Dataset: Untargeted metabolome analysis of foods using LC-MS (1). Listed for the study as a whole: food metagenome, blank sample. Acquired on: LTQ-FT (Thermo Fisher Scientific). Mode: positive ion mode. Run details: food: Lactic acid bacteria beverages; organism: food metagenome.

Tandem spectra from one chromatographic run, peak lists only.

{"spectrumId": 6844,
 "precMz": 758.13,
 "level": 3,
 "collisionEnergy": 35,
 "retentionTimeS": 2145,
 "peaks": [[635.846, 74], [676.798, 85], [715.949, 502], [716.743, 76], [721.868, 65], [725.041, 57], [731.053, 999], [731.970, 77], [740.365, 192], [749.071, 133], [749.676, 64]]}

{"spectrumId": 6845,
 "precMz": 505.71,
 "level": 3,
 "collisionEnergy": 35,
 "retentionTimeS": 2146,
 "peaks": [[356.163, 221], [400.448, 88], [432.914, 282], [440.731, 41], [450.986, 999], [459.739, 351], [460.473, 951], [469.052, 363], [470.088, 253], [473.704, 223], [488.297, 150], [493.754, 841]]}

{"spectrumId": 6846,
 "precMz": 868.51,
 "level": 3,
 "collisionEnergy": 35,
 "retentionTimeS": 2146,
 "peaks": [[460.509, 40], [475.327, 156], [485.199, 172], [503.108, 58], [574.550, 134], [581.571, 46], [601.615, 41], [607.533, 64], [617.568, 121], [618.321, 209], [682.242, 42], [691.551, 250], [694.620, 119], [719.576, 50], [721.576, 152], [726.124, 100], [731.804, 81], [737.649, 131], [754.363, 156], [755.889, 70], [806.662, 52], [826.944, 52], [833.413, 257], [834.769, 91], [840.544, 634], [850.962, 195], [851.618, 999]]}

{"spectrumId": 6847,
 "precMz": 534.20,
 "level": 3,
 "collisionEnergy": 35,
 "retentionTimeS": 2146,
 "peaks": [[198.954, 78], [206.107, 43], [245.241, 51], [251.334, 227], [420.005, 75], [421.192, 188], [426.421, 218], [465.778, 320], [474.910, 104], [477.924, 239], [483.628, 347], [503.367, 49], [504.623, 101], [511.879, 999], [513.019, 358], [525.270, 440], [529.976, 56]]}

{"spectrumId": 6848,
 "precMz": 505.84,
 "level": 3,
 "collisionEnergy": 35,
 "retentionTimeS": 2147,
 "peaks": [[355.975, 150], [417.840, 66], [437.508, 146], [451.190, 300], [459.924, 999], [469.169, 237], [473.312, 85], [487.556, 115], [488.562, 72], [493.711, 188], [497.000, 175]]}

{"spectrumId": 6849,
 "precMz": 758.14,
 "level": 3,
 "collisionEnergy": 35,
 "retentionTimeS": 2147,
 "peaks": [[484.163, 123], [543.354, 40], [597.637, 49], [635.947, 270], [657.661, 63], [716.603, 510], [731.240, 872], [740.013, 999], [748.981, 168]]}

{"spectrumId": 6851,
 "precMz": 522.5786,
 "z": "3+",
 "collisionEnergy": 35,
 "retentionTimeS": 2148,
 "peaks": [[244.997, 48], [440.729, 148], [450.815, 249], [456.797, 125], [462.773, 799], [468.730, 961], [469.510, 83], [482.933, 53], [504.556, 46], [510.663, 386], [538.653, 42], [553.499, 62], [571.537, 60], [580.649, 85], [595.983, 80], [605.086, 49], [643.290, 44], [652.274, 114], [652.897, 72], [660.566, 93], [661.391, 147], [661.998, 72], [675.676, 136], [684.556, 168], [693.656, 596], [702.469, 999], [703.107, 272]]}

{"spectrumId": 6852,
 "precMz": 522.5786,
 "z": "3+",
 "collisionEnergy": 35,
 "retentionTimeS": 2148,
 "peaks": [[440.883, 107], [450.837, 121], [456.796, 77], [462.878, 535], [468.817, 999], [482.657, 53], [510.826, 235], [652.532, 129], [661.429, 173], [675.554, 45], [684.621, 70], [693.625, 283], [702.478, 353], [703.124, 330]]}

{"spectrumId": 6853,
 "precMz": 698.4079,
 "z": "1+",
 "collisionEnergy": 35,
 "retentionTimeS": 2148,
 "peaks": [[312.277, 104], [318.228, 50], [383.220, 93], [384.251, 50], [454.372, 65], [464.369, 79], [482.303, 999], [483.260, 304], [528.322, 941], [529.395, 289], [680.424, 81]]}

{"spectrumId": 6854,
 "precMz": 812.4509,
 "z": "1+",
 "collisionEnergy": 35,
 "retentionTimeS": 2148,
 "peaks": [[312.210, 96], [510.454, 76], [528.406, 999], [578.100, 70], [579.187, 68], [596.441, 465], [693.449, 51], [794.594, 53]]}

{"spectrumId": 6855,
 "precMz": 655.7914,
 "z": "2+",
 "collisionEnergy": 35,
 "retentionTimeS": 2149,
 "peaks": [[506.825, 95], [546.960, 502], [555.691, 419], [573.373, 97], [579.823, 115], [589.104, 263], [597.909, 863], [598.585, 246], [601.728, 136], [606.997, 959], [608.165, 157], [613.834, 510], [614.591, 84], [619.934, 223], [623.582, 82], [628.909, 999], [637.794, 822], [638.471, 205], [641.376, 106], [646.863, 247], [738.006, 94], [839.550, 101], [881.774, 91], [904.555, 213], [979.444, 123], [984.330, 125], [997.166, 126], [1002.440, 146]]}

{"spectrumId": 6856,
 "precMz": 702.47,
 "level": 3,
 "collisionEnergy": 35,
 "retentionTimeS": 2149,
 "peaks": [[621.175, 76], [660.847, 337], [666.519, 72], [675.528, 999], [684.597, 232]]}

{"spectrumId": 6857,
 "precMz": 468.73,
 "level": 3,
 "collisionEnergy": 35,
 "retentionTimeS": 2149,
 "peaks": [[217.194, 50], [245.179, 377], [358.183, 60], [413.045, 87], [428.731, 115], [432.938, 43], [440.910, 146], [441.948, 41], [444.865, 44], [450.633, 682], [451.292, 59], [452.810, 44], [456.683, 999], [457.575, 84], [459.806, 260]]}

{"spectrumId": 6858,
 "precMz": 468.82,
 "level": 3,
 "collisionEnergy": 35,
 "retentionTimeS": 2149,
 "peaks": [[217.177, 110], [244.913, 193], [312.204, 92], [393.233, 51], [435.092, 48], [437.657, 70], [440.769, 459], [441.504, 135], [442.352, 67], [450.854, 514], [451.720, 78], [456.825, 999], [457.931, 71], [459.911, 148]]}

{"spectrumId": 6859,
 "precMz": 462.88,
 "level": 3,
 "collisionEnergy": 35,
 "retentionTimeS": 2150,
 "peaks": [[227.086, 107], [245.061, 397], [246.056, 96], [309.670, 88], [340.236, 199], [358.051, 99], [384.166, 74], [414.823, 84], [418.945, 58], [429.068, 54], [432.924, 81], [434.790, 62], [440.671, 906], [441.441, 42], [444.975, 300], [450.913, 999]]}

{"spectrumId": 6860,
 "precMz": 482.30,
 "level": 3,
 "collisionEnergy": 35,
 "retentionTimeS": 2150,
 "peaks": [[228.323, 48], [266.338, 53], [294.255, 181], [312.160, 283], [339.014, 70], [340.348, 120], [341.143, 48], [351.064, 119], [355.283, 45], [365.300, 58], [369.358, 118], [383.200, 919], [454.156, 415], [454.797, 56], [464.386, 999]]}

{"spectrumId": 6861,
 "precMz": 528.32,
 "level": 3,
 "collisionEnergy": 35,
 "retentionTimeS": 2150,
 "peaks": [[183.157, 45], [211.146, 187], [217.091, 326], [236.166, 50], [257.096, 60], [268.140, 84], [294.305, 92], [300.110, 133], [312.258, 994], [318.294, 737], [510.499, 999]]}

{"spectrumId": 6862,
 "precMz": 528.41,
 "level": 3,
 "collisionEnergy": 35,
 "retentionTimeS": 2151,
 "peaks": [[211.046, 157], [215.155, 116], [217.199, 78], [250.170, 50], [294.568, 54], [300.363, 172], [312.237, 861], [318.150, 517], [510.287, 999]]}

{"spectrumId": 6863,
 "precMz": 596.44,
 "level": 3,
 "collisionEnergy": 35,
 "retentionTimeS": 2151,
 "peaks": [[208.917, 51], [226.031, 84], [294.164, 43], [312.290, 41], [355.208, 78], [368.948, 60], [386.206, 120], [417.138, 57], [426.432, 74], [461.992, 189], [480.397, 167], [491.835, 112], [497.275, 151], [535.363, 144], [561.555, 295], [568.320, 166], [579.307, 999]]}

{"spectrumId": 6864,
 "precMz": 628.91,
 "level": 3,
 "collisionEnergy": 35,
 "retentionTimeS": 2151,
 "peaks": [[255.141, 140], [380.101, 175], [382.113, 82], [528.916, 344], [536.846, 459], [579.959, 999], [620.063, 699]]}

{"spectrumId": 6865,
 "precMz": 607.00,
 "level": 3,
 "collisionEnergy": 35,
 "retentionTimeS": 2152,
 "peaks": [[472.357, 58], [480.358, 394], [489.447, 101], [498.044, 450], [507.023, 948], [555.958, 202], [559.295, 55], [565.050, 971], [569.114, 134], [579.900, 999], [580.799, 45], [589.157, 599], [598.191, 333]]}

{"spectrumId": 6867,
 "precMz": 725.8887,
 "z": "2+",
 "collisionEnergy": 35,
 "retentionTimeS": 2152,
 "peaks": [[247.124, 112], [360.220, 188], [473.412, 122], [544.293, 179], [562.981, 163], [583.359, 131], [603.103, 268], [651.643, 213], [652.407, 138], [660.134, 656], [677.173, 113], [682.273, 144], [708.769, 451], [709.941, 125], [711.384, 349], [715.041, 112], [740.411, 220], [868.436, 165], [885.257, 138], [906.796, 121], [907.653, 339], [978.481, 342], [979.576, 194], [996.523, 109], [1091.583, 749], [1092.617, 261], [1204.663, 999], [1205.766, 291]]}

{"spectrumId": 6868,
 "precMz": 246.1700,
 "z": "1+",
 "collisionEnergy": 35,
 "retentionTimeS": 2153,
 "peaks": [[84.902, 273], [186.989, 999]]}

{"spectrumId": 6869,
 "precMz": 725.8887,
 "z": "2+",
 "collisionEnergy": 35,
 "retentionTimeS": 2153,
 "peaks": [[247.107, 130], [360.235, 176], [473.279, 116], [544.344, 125], [545.261, 106], [563.124, 245], [583.269, 130], [603.152, 226], [651.336, 223], [660.129, 506], [661.227, 106], [708.150, 197], [709.035, 197], [709.933, 181], [711.191, 275], [712.337, 110], [714.366, 114], [740.471, 229], [837.582, 112], [907.397, 324], [908.444, 197], [978.554, 374], [979.598, 195], [996.619, 142], [1091.624, 953], [1092.765, 568], [1204.632, 999], [1205.691, 467]]}

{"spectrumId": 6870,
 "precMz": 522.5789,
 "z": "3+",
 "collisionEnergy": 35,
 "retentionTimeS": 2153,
 "peaks": [[245.072, 90], [418.821, 100], [440.712, 108], [450.803, 132], [456.738, 87], [462.766, 659], [468.673, 642], [504.465, 99], [510.031, 53], [510.775, 275], [554.059, 53], [573.719, 66], [580.480, 202], [595.925, 52], [605.040, 52], [652.683, 190], [660.466, 171], [661.689, 132], [675.793, 185], [684.264, 172], [685.039, 41], [693.422, 407], [694.030, 112], [702.601, 999]]}

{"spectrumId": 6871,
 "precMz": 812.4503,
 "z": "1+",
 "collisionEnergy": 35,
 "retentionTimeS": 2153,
 "peaks": [[312.262, 77], [528.327, 999], [561.320, 78], [568.466, 45], [578.463, 84], [596.464, 406], [751.680, 94], [789.435, 47], [794.012, 152], [797.716, 88], [798.857, 48]]}

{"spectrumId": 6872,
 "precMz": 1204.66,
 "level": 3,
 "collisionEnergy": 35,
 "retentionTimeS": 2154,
 "peaks": [[380.830, 177], [594.251, 230], [622.750, 420], [645.563, 62], [676.672, 161], [707.535, 198], [711.203, 46], [750.542, 83], [796.797, 225], [832.475, 117], [844.581, 162], [847.713, 96], [850.317, 92], [860.962, 632], [878.830, 161], [937.473, 999], [1008.328, 515], [1014.446, 97], [1059.049, 54], [1133.696, 48], [1176.223, 244], [1186.831, 232]]}

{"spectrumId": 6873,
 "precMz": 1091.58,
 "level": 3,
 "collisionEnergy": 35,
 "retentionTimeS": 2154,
 "peaks": [[395.107, 185], [464.478, 282], [471.724, 150], [474.393, 156], [509.419, 657], [531.383, 331], [569.230, 172], [637.339, 772], [667.754, 239], [679.344, 177], [693.597, 160], [707.645, 290], [711.533, 331], [744.741, 207], [748.358, 981], [765.687, 460], [800.727, 161], [824.499, 855], [867.832, 272], [878.839, 435], [890.452, 222], [895.584, 999], [931.632, 328], [946.693, 297], [980.717, 184], [1073.232, 358], [1074.011, 639], [1074.681, 554]]}

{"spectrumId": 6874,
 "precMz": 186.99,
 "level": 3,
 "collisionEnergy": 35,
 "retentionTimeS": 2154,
 "peaks": [[84.848, 999], [168.584, 118]]}

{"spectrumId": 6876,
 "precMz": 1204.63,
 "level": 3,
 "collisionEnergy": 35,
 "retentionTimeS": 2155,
 "peaks": [[622.605, 999], [710.887, 232], [711.635, 308], [732.870, 238], [750.531, 634], [783.597, 370], [828.216, 250], [857.495, 327], [860.637, 702], [861.762, 870], [873.386, 212], [878.642, 193], [936.877, 409], [948.504, 590], [953.649, 374], [963.599, 295], [979.395, 259], [1008.644, 616], [1020.744, 194], [1076.545, 237], [1088.754, 252], [1135.913, 351], [1139.181, 444], [1152.872, 219], [1169.733, 247], [1170.720, 242], [1186.658, 909], [1187.429, 790]]}
